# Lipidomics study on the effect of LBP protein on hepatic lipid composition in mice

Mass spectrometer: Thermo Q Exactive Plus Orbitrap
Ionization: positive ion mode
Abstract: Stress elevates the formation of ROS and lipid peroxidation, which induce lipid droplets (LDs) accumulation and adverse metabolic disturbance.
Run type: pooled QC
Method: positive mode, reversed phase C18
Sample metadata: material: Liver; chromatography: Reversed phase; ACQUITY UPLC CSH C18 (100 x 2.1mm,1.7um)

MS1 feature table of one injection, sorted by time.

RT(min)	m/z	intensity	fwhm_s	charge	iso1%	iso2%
5.66	728.5930	4.7e5	8	1	51	-
5.76	326.3432	4.6e5	7	1	18	-
5.78	431.1810	1.9e6	8	1	28	-
5.85	640.5393	5.1e5	7	1	35	-
5.90	702.2171	2.9e6	7	1	65	50
5.92	580.4363	9.2e5	10	1	34	-
5.94	884.5476	6.6e6	7	1	56	18
5.94	385.2752	3.1e6	7	1	29	4
5.94	889.5029	1.9e6	7	1	56	16
5.94	867.5212	1.1e6	7	1	61	18
5.94	911.4852	7.4e5	7	1	48	15
5.97	790.5631	1.2e6	25	1	52	15
5.97	774.5679	6.5e5	8	1	49	13
6.01	876.8051	4.5e6	7	1	57	-
6.01	902.8210	1.3e6	7	1	61	-
6.01	904.8348	8.5e5	8	1	49	25
6.01	849.7777	5.5e5	7	-	-	-
6.01	898.7892	5.2e5	7	-	-	-
6.03	826.5998	9.5e5	10	1	49	14
6.08	623.6486	5.2e5	5	-	-	-
6.13	312.3272	1.1e7	7	1	21	2
6.13	649.6639	7.2e6	5	1	44	12
6.13	360.3249	6.5e6	7	1	24	3
6.13	810.5316	1.1e6	7	1	50	-
6.13	697.6615	8.5e5	7	1	47	-
6.13	311.2592	6.8e5	8	1	22	-
6.13	490.2837	5.7e5	7	1	22	-
6.13	619.6169	5.6e5	8	1	44	-
6.13	798.5673	5.1e5	8	1	43	-
6.13	796.5148	4.4e5	8	1	32	92
6.15	624.4502	4.6e6	7	1	38	8
6.15	321.3164	4.6e6	7	1	25	-
6.15	814.5629	1.2e6	8	1	53	-
6.15	419.3174	1.1e6	23	-	-	-
6.15	422.2957	8.6e5	8	1	22	-
6.15	303.3054	6.6e5	7	-	-	-
6.15	371.3170	5.0e5	41	-	-	-
6.17	852.6148	1.0e6	8	1	57	16
6.17	774.5676	7.6e5	10	1	59	-
6.22	361.2751	7.7e5	7	1	28	-
